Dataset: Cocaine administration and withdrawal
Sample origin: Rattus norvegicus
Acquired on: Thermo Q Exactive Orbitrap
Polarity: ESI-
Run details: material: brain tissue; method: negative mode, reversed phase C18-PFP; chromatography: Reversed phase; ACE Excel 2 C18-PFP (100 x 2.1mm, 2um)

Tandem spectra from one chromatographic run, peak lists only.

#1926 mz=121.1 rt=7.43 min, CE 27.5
Strong (above 25% of base peak):
120.9
Weak (below 25%):
77.0

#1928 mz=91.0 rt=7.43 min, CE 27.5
Strong (above 25% of base peak):
90.9
Weak (below 25%):
59.0 70.9 89.0

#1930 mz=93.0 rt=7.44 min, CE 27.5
Strong (above 25% of base peak):
92.9

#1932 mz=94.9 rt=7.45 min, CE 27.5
Strong (above 25% of base peak):
95.0
Weak (below 25%):
94.0

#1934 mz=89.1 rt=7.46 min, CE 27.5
Strong (above 25% of base peak):
89.0
Weak (below 25%):
88.0

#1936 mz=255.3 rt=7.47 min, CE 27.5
Strong (above 25% of base peak):
236.9 246.0 255.3
Weak (below 25%):
180.1 183.4 186.0 211.0 222.9 234.0 235.9 238.0 245.0 247.0

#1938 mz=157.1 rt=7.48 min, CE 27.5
Strong (above 25% of base peak):
157.0
Weak (below 25%):
87.0 95.1 110.6 112.0 112.9 114.0 115.1 117.1 128.9 130.0 138.9 141.0

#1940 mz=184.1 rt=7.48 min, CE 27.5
Strong (above 25% of base peak):
69.0 89.1 138.9 165.0
Weak (below 25%):
56.8 87.2 97.1 100.8 106.9 117.0 121.2 124.0 125.1 140.2 141.1 154.1 155.2 156.3 166.7 175.1

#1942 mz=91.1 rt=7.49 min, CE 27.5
Strong (above 25% of base peak):
90.9
Weak (below 25%):
59.0 70.9 89.3

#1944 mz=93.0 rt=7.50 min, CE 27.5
Strong (above 25% of base peak):
92.9
